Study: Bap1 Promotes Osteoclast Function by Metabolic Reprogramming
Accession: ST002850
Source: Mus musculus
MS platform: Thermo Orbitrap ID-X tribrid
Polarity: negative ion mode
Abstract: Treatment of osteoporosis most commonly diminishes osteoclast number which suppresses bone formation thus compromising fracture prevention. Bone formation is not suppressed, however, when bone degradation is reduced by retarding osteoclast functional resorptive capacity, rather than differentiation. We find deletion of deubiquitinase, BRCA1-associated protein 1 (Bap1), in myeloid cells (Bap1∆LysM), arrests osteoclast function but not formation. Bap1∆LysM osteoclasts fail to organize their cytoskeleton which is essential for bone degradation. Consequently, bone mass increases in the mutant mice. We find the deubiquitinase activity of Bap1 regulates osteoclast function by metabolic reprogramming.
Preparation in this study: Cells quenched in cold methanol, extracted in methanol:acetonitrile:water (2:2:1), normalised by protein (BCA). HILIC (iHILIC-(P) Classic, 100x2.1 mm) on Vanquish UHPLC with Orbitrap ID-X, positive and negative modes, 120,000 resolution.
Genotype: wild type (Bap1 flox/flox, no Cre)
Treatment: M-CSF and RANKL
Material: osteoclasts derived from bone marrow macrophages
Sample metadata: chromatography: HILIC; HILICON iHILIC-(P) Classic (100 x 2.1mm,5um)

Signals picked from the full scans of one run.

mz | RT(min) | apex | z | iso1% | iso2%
132.030 | 7.32 | 5.7e3 | - | - | -
294.083 | 7.32 | 4.9e3 | - | - | -
530.174 | 7.32 | 3.5e3 | - | - | -
453.076 | 7.32 | 3.4e3 | - | - | -
221.060 | 7.32 | 3.2e3 | - | - | -
121.041 | 7.35 | 1.8e4 | - | - | -
101.024 | 7.35 | 1.1e4 | - | - | -
156.946 | 7.35 | 8.7e3 | - | - | -
336.051 | 7.35 | 7.4e3 | - | - | -
629.133 | 7.35 | 3.6e3 | - | - | -
169.087 | 7.35 | 2.0e3 | - | - | -
685.001 | 7.35 | 1.9e3 | - | - | -
319.043 | 7.35 | 1.7e3 | - | - | -
282.020 | 7.38 | 2.8e4 | - | - | -
130.087 | 7.38 | 2.6e4 | - | - | -
319.162 | 7.38 | 1.8e4 | 1 | 12 | -
587.030 | 7.38 | 1.7e4 | 1 | 20 | -
118.998 | 7.38 | 1.2e4 | - | - | -
111.020 | 7.38 | 9.1e3 | - | - | -
114.936 | 7.38 | 7.1e3 | - | - | -
282.522 | 7.38 | 3.9e3 | - | - | -
685.009 | 7.38 | 2.7e3 | - | - | -
649.081 | 7.38 | 2.4e3 | - | - | -
122.036 | 7.38 | 1.9e3 | - | - | -
149.009 | 7.38 | 1.8e3 | - | - | -
232.925 | 7.38 | 1.7e3 | - | - | -
609.010 | 7.38 | 1.6e3 | - | - | -
173.009 | 7.41 | 2.5e4 | - | - | -
123.902 | 7.41 | 2.2e4 | - | - | -
93.001 | 7.41 | 1.5e4 | - | - | -
102.020 | 7.41 | 6.2e3 | - | - | -
324.037 | 7.41 | 4.1e3 | - | - | -
243.124 | 7.41 | 1.6e3 | - | - | -
85.029 | 7.45 | 5.9e3 | - | - | -
180.522 | 7.48 | 7.1e3 | - | - | -
469.054 | 7.48 | 4.6e3 | 2 | 66 | -
144.045 | 7.48 | 2.7e3 | - | - | -
154.965 | 7.48 | 2.3e3 | - | - | -
88.040 | 7.51 | 3.1e4 | - | - | -
99.020 | 7.51 | 2.1e4 | - | - | -
129.019 | 7.51 | 1.8e4 | - | - | -
121.041 | 7.51 | 1.8e4 | - | - | -
384.033 | 7.51 | 1.2e4 | 1 | 9 | -
202.120 | 7.51 | 1.2e4 | 1 | 9 | -
126.905 | 7.51 | 1.1e4 | - | - | -
237.125 | 7.51 | 4.4e3 | - | - | -
289.116 | 7.51 | 4.2e3 | - | - | -
111.009 | 7.51 | 4.2e3 | - | - | -
460.027 | 7.51 | 3.3e3 | - | - | -
296.123 | 7.51 | 3.0e3 | - | - | -
440.027 | 7.51 | 2.5e3 | - | - | -
184.002 | 7.51 | 2.2e3 | - | - | -
285.132 | 7.51 | 2.1e3 | - | - | -
166.054 | 7.54 | 2.6e4 | - | - | -
100.986 | 7.54 | 1.7e4 | - | - | -
174.957 | 7.54 | 1.3e4 | - | - | -
469.052 | 7.54 | 9.8e3 | 2 | 31 | -
96.977 | 7.54 | 7.5e3 | - | - | -
270.029 | 7.54 | 6.1e3 | - | - | -
294.179 | 7.54 | 4.0e3 | - | - | -
93.019 | 7.54 | 3.1e3 | - | - | -
130.062 | 7.54 | 2.3e3 | - | - | -
145.062 | 7.54 | 1.7e3 | - | - | -
133.052 | 7.54 | 1.6e3 | - | - | -
270.102 | 7.54 | 1.6e3 | - | - | -
406.015 | 7.54 | 1.6e3 | - | - | -
154.965 | 7.57 | 1.2e4 | - | - | -
146.046 | 7.57 | 7.0e3 | - | - | -
110.985 | 7.57 | 4.7e3 | - | - | -
198.954 | 7.57 | 3.7e3 | - | - | -
495.098 | 7.57 | 2.9e3 | - | - | -
346.056 | 7.57 | 2.6e3 | - | - | -
276.932 | 7.57 | 2.3e3 | - | - | -
122.967 | 7.57 | 2.0e3 | - | - | -
124.007 | 7.60 | 2.4e4 | - | - | -
95.980 | 7.60 | 1.1e4 | - | - | -
136.051 | 7.60 | 1.8e3 | - | - | -
440.133 | 7.60 | 1.7e3 | - | - | -
447.063 | 7.63 | 7.3e3 | - | - | -
92.022 | 7.63 | 5.4e3 | - | - | -
138.971 | 7.63 | 5.2e3 | - | - | -
458.031 | 7.63 | 2.4e3 | - | - | -
523.046 | 7.63 | 1.9e3 | - | - | -
134.894 | 7.63 | 1.8e3 | - | - | -
93.009 | 7.67 | 3.5e4 | - | - | -
672.803 | 7.67 | 9.6e3 | 2 | 61 | -
402.995 | 7.67 | 4.9e3 | - | - | -
241.060 | 7.67 | 3.4e3 | - | - | -
212.037 | 7.67 | 2.5e3 | - | - | -
313.004 | 7.70 | 2.8e4 | - | - | -
165.040 | 7.70 | 1.8e4 | 1 | 6 | -
91.030 | 7.70 | 1.5e4 | - | - | -
312.008 | 7.70 | 6.1e3 | - | - | -
275.089 | 7.70 | 6.0e3 | - | - | -
390.982 | 7.70 | 4.0e3 | - | - | -
132.995 | 7.70 | 2.5e3 | - | - | -
270.939 | 7.70 | 2.4e3 | - | - | -
486.096 | 7.70 | 1.8e3 | - | - | -
665.210 | 7.70 | 1.5e3 | - | - | -
121.041 | 7.73 | 1.7e4 | - | - | -
262.953 | 7.73 | 1.5e4 | - | - | -
156.946 | 7.73 | 1.1e4 | - | - | -
210.972 | 7.73 | 1.1e4 | - | - | -
300.040 | 7.73 | 9.1e3 | - | - | -
288.950 | 7.73 | 7.1e3 | - | - | -
147.030 | 7.73 | 5.7e3 | - | - | -
200.965 | 7.73 | 4.2e3 | - | - | -
81.046 | 7.73 | 3.5e3 | - | - | -
652.169 | 7.73 | 3.2e3 | - | - | -
110.970 | 7.73 | 2.8e3 | - | - | -
645.587 | 7.73 | 2.8e3 | - | - | -
209.976 | 7.73 | 2.5e3 | - | - | -
186.965 | 7.73 | 2.1e3 | - | - | -
138.987 | 7.73 | 2.0e3 | - | - | -
111.045 | 7.73 | 1.7e3 | - | - | -
99.006 | 7.73 | 1.6e3 | - | - | -
100.934 | 7.73 | 1.6e3 | - | - | -
261.073 | 7.76 | 5.4e3 | - | - | -
243.062 | 7.76 | 5.0e3 | - | - | -
171.910 | 7.76 | 3.9e3 | - | - | -
287.953 | 7.76 | 1.8e3 | - | - | -
190.036 | 7.79 | 1.2e4 | - | - | -
489.056 | 7.79 | 8.1e3 | 2 | 53 | -
117.929 | 7.79 | 3.3e3 | - | - | -
266.034 | 7.79 | 2.7e3 | - | - | -
469.062 | 7.79 | 1.5e3 | - | - | -
116.928 | 7.82 | 3.2e4 | - | - | -
468.559 | 7.82 | 6.3e3 | - | - | -
247.057 | 7.82 | 3.9e3 | - | - | -
229.047 | 7.82 | 3.7e3 | - | - | -
203.104 | 7.82 | 3.5e3 | - | - | -
236.023 | 7.82 | 2.7e3 | - | - | -
317.099 | 7.82 | 2.6e3 | - | - | -
103.999 | 7.82 | 2.3e3 | - | - | -
868.295 | 7.82 | 1.6e3 | - | - | -
194.906 | 7.85 | 2.3e4 | - | - | -
99.926 | 7.85 | 7.3e3 | - | - | -
272.883 | 7.85 | 3.2e3 | - | - | -
238.891 | 7.85 | 2.5e3 | - | - | -
781.397 | 7.85 | 2.3e3 | 2 | 52 | -
143.915 | 7.85 | 1.8e3 | - | - | -
174.937 | 7.89 | 2.1e4 | - | - | -
338.066 | 7.89 | 1.7e4 | 1 | 11 | -
216.909 | 7.89 | 1.5e4 | - | - | -
270.925 | 7.89 | 1.4e4 | - | - | -
252.915 | 7.89 | 1.3e4 | - | - | -
101.024 | 7.89 | 1.3e4 | - | - | -
196.923 | 7.89 | 8.5e3 | - | - | -
98.966 | 7.89 | 8.1e3 | - | - | -
97.959 | 7.89 | 5.6e3 | - | - | -
194.937 | 7.89 | 4.9e3 | - | - | -
384.985 | 7.89 | 2.5e3 | - | - | -
218.944 | 7.89 | 2.1e3 | - | - | -
505.990 | 7.89 | 2.0e3 | - | - | -
260.873 | 7.89 | 1.9e3 | - | - | -
184.986 | 7.89 | 1.7e3 | - | - | -
98.964 | 7.92 | 7.0e3 | - | - | -
95.952 | 7.92 | 2.7e3 | - | - | -
79.957 | 7.92 | 1.8e3 | - | - | -
134.916 | 7.92 | 1.7e3 | - | - | -
112.985 | 7.95 | 3.9e4 | - | - | -
118.942 | 7.95 | 1.8e4 | - | - | -
309.506 | 7.95 | 1.1e4 | - | - | -
313.004 | 7.95 | 3.4e3 | - | - | -
195.906 | 7.95 | 2.9e3 | - | - | -
665.216 | 7.95 | 2.8e3 | - | - | -
457.539 | 7.95 | 2.2e3 | - | - | -
174.957 | 7.98 | 2.2e4 | - | - | -
588.076 | 7.98 | 1.6e4 | - | - | -
156.946 | 7.98 | 1.4e4 | - | - | -
82.041 | 7.98 | 8.5e3 | - | - | -
567.116 | 7.98 | 5.6e3 | - | - | -
488.563 | 7.98 | 5.1e3 | 2 | 39 | -
634.072 | 7.98 | 3.7e3 | - | - | -
170.997 | 7.98 | 2.4e3 | - | - | -
293.534 | 7.98 | 2.3e3 | - | - | -
242.115 | 7.98 | 2.2e3 | - | - | -
691.178 | 7.98 | 2.0e3 | - | - | -
374.051 | 7.98 | 1.7e3 | - | - | -
511.066 | 8.01 | 2.5e4 | 1 | 13 | -
93.001 | 8.01 | 1.6e4 | - | - | -
116.035 | 8.01 | 1.4e4 | - | - | -
255.029 | 8.01 | 1.4e4 | 2 | 18 | -
113.036 | 8.01 | 1.0e4 | - | - | -
567.120 | 8.01 | 9.6e3 | - | - | -
275.089 | 8.01 | 8.7e3 | - | - | -
283.056 | 8.01 | 5.4e3 | - | - | -
243.062 | 8.01 | 4.4e3 | - | - | -
235.954 | 8.01 | 3.5e3 | - | - | -
288.131 | 8.01 | 2.9e3 | - | - | -
166.957 | 8.01 | 2.5e3 | - | - | -
149.047 | 8.01 | 2.1e3 | - | - | -
174.041 | 8.01 | 2.0e3 | - | - | -
128.035 | 8.04 | 3.2e4 | - | - | -
83.025 | 8.04 | 2.8e4 | 1 | 5 | -
67.905 | 8.04 | 3.1e3 | - | - | -
144.030 | 8.04 | 1.9e3 | - | - | -
158.036 | 8.04 | 1.5e3 | - | - | -
289.068 | 8.08 | 3.2e4 | 1 | 12 | -
261.073 | 8.08 | 2.5e4 | - | - | -
229.047 | 8.08 | 1.6e4 | - | - | -
271.057 | 8.08 | 1.4e4 | - | - | -
615.138 | 8.08 | 2.0e3 | - | - | -
224.983 | 8.08 | 1.8e3 | - | - | -
148.061 | 8.08 | 1.6e3 | - | - | -
156.030 | 8.08 | 1.5e3 | - | - | -
96.970 | 8.11 | 3.3e4 | - | - | -
130.087 | 8.11 | 2.8e4 | - | - | -
88.040 | 8.11 | 2.7e4 | - | - | -
178.051 | 8.11 | 2.0e4 | - | - | -
134.047 | 8.11 | 1.8e4 | - | - | -
100.986 | 8.11 | 1.8e4 | - | - | -
116.072 | 8.11 | 1.5e4 | - | - | -
155.002 | 8.11 | 1.4e4 | - | - | -
173.497 | 8.11 | 1.3e4 | - | - | -
76.970 | 8.11 | 1.2e4 | - | - | -
148.040 | 8.11 | 1.2e4 | - | - | -
130.051 | 8.11 | 9.0e3 | - | - | -
306.077 | 8.11 | 8.9e3 | - | - | -
97.041 | 8.11 | 8.6e3 | - | - | -
111.020 | 8.11 | 8.5e3 | - | - | -
338.048 | 8.11 | 7.8e3 | - | - | -
279.233 | 8.11 | 7.6e3 | - | - | -
157.123 | 8.11 | 6.7e3 | - | - | -
269.212 | 8.11 | 6.1e3 | 1 | 25 | -
100.040 | 8.11 | 5.6e3 | - | - | -
152.788 | 8.11 | 5.1e3 | - | - | -
152.786 | 8.11 | 4.9e3 | - | - | -
127.051 | 8.11 | 4.8e3 | - | - | -
270.813 | 8.11 | 4.7e3 | - | - | -
137.036 | 8.11 | 4.1e3 | - | - | -
164.035 | 8.11 | 3.9e3 | - | - | -
155.046 | 8.11 | 3.6e3 | - | - | -
173.082 | 8.11 | 3.5e3 | - | - | -
395.088 | 8.11 | 3.5e3 | - | - | -
159.066 | 8.11 | 3.2e3 | - | - | -
185.082 | 8.11 | 3.2e3 | - | - | -
280.236 | 8.11 | 3.1e3 | - | - | -
77.014 | 8.11 | 3.1e3 | - | - | -
245.093 | 8.11 | 2.9e3 | - | - | -
68.127 | 8.11 | 2.9e3 | - | - | -
133.041 | 8.11 | 2.7e3 | - | - | -
194.869 | 8.11 | 2.7e3 | - | - | -
68.128 | 8.11 | 2.5e3 | - | - | -
333.534 | 8.11 | 2.5e3 | - | - | -
138.056 | 8.11 | 2.4e3 | - | - | -
248.973 | 8.11 | 2.4e3 | - | - | -
426.023 | 8.11 | 2.3e3 | - | - | -
303.233 | 8.11 | 2.2e3 | - | - | -
68.127 | 8.11 | 2.2e3 | - | - | -
87.020 | 8.11 | 2.2e3 | - | - | -
117.046 | 8.11 | 2.0e3 | - | - | -
196.867 | 8.11 | 2.0e3 | - | - | -
213.113 | 8.11 | 2.0e3 | - | - | -
199.134 | 8.11 | 2.0e3 | - | - | -
181.052 | 8.11 | 2.0e3 | - | - | -
147.056 | 8.11 | 1.9e3 | - | - | -
151.061 | 8.11 | 1.9e3 | - | - | -
157.062 | 8.11 | 1.7e3 | - | - | -
213.150 | 8.11 | 1.7e3 | - | - | -
169.062 | 8.11 | 1.7e3 | - | - | -
173.045 | 8.11 | 1.6e3 | - | - | -
146.036 | 8.11 | 1.6e3 | - | - | -
243.124 | 8.11 | 1.6e3 | - | - | -
144.020 | 8.11 | 1.6e3 | - | - | -
172.063 | 8.11 | 1.5e3 | - | - | -
158.046 | 8.11 | 1.5e3 | - | - | -
143.046 | 8.11 | 1.5e3 | - | - | -
99.020 | 8.14 | 2.4e4 | - | - | -
293.176 | 8.14 | 2.1e4 | - | - | -
121.041 | 8.14 | 2.0e4 | - | - | -
787.110 | 8.14 | 2.0e4 | 1 | 19 | 15
87.009 | 8.14 | 1.8e4 | - | - | -
281.249 | 8.14 | 1.6e4 | 1 | 21 | -
101.024 | 8.14 | 1.6e4 | - | - | -
611.114 | 8.14 | 1.5e4 | - | - | -
91.040 | 8.14 | 1.4e4 | - | - | -
336.051 | 8.14 | 1.4e4 | - | - | -
126.905 | 8.14 | 1.3e4 | - | - | -
272.089 | 8.14 | 1.2e4 | - | - | -
227.202 | 8.14 | 1.2e4 | 1 | 18 | -
68.017 | 8.14 | 1.0e4 | - | - | -
88.004 | 8.14 | 9.8e3 | - | - | -
304.061 | 8.14 | 8.8e3 | - | - | -
96.977 | 8.14 | 8.7e3 | - | - | -
68.017 | 8.14 | 7.8e3 | - | - | -
709.117 | 8.14 | 7.5e3 | 1 | 71 | -
114.020 | 8.14 | 7.2e3 | - | - | -
667.066 | 8.14 | 6.9e3 | - | - | -
173.495 | 8.14 | 6.8e3 | - | - | -
253.218 | 8.14 | 6.8e3 | 1 | 14 | 23
118.051 | 8.14 | 6.7e3 | - | - | -
92.022 | 8.14 | 6.5e3 | - | - | -
649.101 | 8.14 | 6.4e3 | - | - | -
187.098 | 8.14 | 6.4e3 | - | - | -
655.108 | 8.14 | 6.1e3 | - | - | -
199.170 | 8.14 | 5.7e3 | - | - | -
164.072 | 8.14 | 5.6e3 | - | - | -
699.127 | 8.14 | 5.5e3 | 2 | 72 | -
241.217 | 8.14 | 5.3e3 | - | - | -
93.019 | 8.14 | 5.1e3 | - | - | -
98.967 | 8.14 | 5.0e3 | - | - | -
73.029 | 8.14 | 5.0e3 | - | - | -
269.249 | 8.14 | 4.6e3 | - | - | -
554.123 | 8.14 | 4.5e3 | - | - | -
112.999 | 8.14 | 4.4e3 | - | - | -
205.160 | 8.14 | 4.4e3 | - | - | -
138.031 | 8.14 | 4.4e3 | - | - | -
141.021 | 8.14 | 3.9e3 | - | - | -
108.045 | 8.14 | 3.8e3 | - | - | -
380.015 | 8.14 | 3.7e3 | - | - | -
146.025 | 8.14 | 3.7e3 | - | - | -
84.009 | 8.14 | 3.7e3 | - | - | -
118.030 | 8.14 | 3.4e3 | - | - | -
236.106 | 8.14 | 3.3e3 | - | - | -
297.243 | 8.14 | 3.3e3 | - | - | -
74.991 | 8.14 | 3.3e3 | - | - | -
158.082 | 8.14 | 3.2e3 | - | - | -
809.088 | 8.14 | 3.2e3 | - | - | -
296.064 | 8.14 | 3.1e3 | - | - | -
120.067 | 8.14 | 3.0e3 | - | - | -
110.036 | 8.14 | 2.9e3 | - | - | -
156.066 | 8.14 | 2.9e3 | - | - | -
171.139 | 8.14 | 2.7e3 | - | - | -
165.067 | 8.14 | 2.4e3 | - | - | -
135.945 | 8.14 | 2.3e3 | - | - | -
186.113 | 8.14 | 2.3e3 | - | - | -
151.051 | 8.14 | 2.2e3 | - | - | -
669.062 | 8.14 | 2.1e3 | - | - | -
112.004 | 8.14 | 2.1e3 | - | - | -
634.075 | 8.14 | 2.0e3 | - | - | -
171.031 | 8.14 | 2.0e3 | - | - | -
202.079 | 8.14 | 1.8e3 | - | - | -
238.109 | 8.14 | 1.8e3 | - | - | -
148.044 | 8.14 | 1.7e3 | - | - | -
152.035 | 8.14 | 1.7e3 | - | - | -
115.060 | 8.14 | 1.6e3 | - | - | -
131.036 | 8.14 | 1.6e3 | - | - | -
160.061 | 8.14 | 1.6e3 | - | - | -
90.028 | 8.14 | 1.6e3 | - | - | -
135.056 | 8.14 | 1.6e3 | - | - | -
167.046 | 8.14 | 1.5e3 | - | - | -
183.102 | 8.14 | 1.5e3 | - | - | -
787.102 | 8.16 | 9.8e3 | 1 | 39 | 30
90.010 | 8.16 | 7.0e3 | - | - | -
95.025 | 8.16 | 6.1e3 | - | - | -
143.035 | 8.16 | 5.4e3 | - | - | -
157.087 | 8.16 | 4.0e3 | - | - | -
68.017 | 8.16 | 2.7e3 | - | - | -
239.140 | 8.16 | 2.3e3 | - | - | -
134.036 | 8.16 | 2.3e3 | - | - | -
174.986 | 8.16 | 2.3e3 | - | - | -
141.067 | 8.16 | 2.1e3 | - | - | -
327.309 | 8.16 | 1.8e3 | - | - | -
132.012 | 8.16 | 1.7e3 | - | - | -
151.043 | 8.16 | 1.5e3 | - | - | -
93.001 | 8.19 | 1.6e4 | - | - | -
353.004 | 8.19 | 7.4e3 | - | - | -
175.998 | 8.19 | 3.0e3 | - | - | -
176.527 | 8.19 | 2.1e3 | - | - | -
175.025 | 8.19 | 2.0e3 | - | - | -
96.960 | 8.23 | 2.2e4 | - | - | -
477.543 | 8.23 | 3.7e3 | - | - | -
372.901 | 8.23 | 3.5e3 | - | - | -
610.115 | 8.23 | 2.4e3 | - | - | -
189.041 | 8.23 | 1.7e3 | - | - | -
134.047 | 8.26 | 2.0e4 | - | - | -
124.007 | 8.26 | 1.9e4 | - | - | -
110.985 | 8.26 | 6.8e3 | - | - | -
115.040 | 8.26 | 4.9e3 | - | - | -
156.950 | 8.26 | 2.5e3 | - | - | -
191.015 | 8.29 | 1.6e4 | - | - | -
294.994 | 8.29 | 1.3e4 | - | - | -
191.014 | 8.29 | 1.3e4 | - | - | -
217.016 | 8.29 | 5.4e3 | - | - | -
639.143 | 8.29 | 3.7e3 | - | - | -
639.133 | 8.29 | 2.8e3 | - | - | -
622.560 | 8.29 | 2.7e3 | - | - | -
231.000 | 8.29 | 2.5e3 | - | - | -
319.066 | 8.29 | 2.1e3 | - | - | -
212.989 | 8.32 | 9.4e3 | - | - | -
129.019 | 8.32 | 8.5e3 | - | - | -
126.989 | 8.32 | 8.0e3 | - | - | -
147.030 | 8.32 | 7.4e3 | - | - | -
173.009 | 8.32 | 6.1e3 | - | - | -
168.999 | 8.32 | 4.3e3 | - | - | -
95.006 | 8.32 | 3.3e3 | - | - | -
213.002 | 8.32 | 2.8e3 | - | - | -
293.997 | 8.32 | 2.2e3 | - | - | -
114.996 | 8.32 | 2.1e3 | - | - | -
388.952 | 8.32 | 1.9e3 | - | - | -
87.009 | 8.35 | 1.9e4 | - | - | -
191.026 | 8.35 | 6.7e3 | - | - | -
93.019 | 8.35 | 2.8e3 | - | - | -
85.030 | 8.38 | 8.7e3 | - | - | -
363.033 | 8.38 | 2.6e3 | - | - | -
604.072 | 8.38 | 2.6e3 | - | - | -
156.944 | 8.42 | 1.8e4 | - | - | -
442.019 | 8.42 | 4.4e3 | - | - | -
442.015 | 8.42 | 4.1e3 | - | - | -
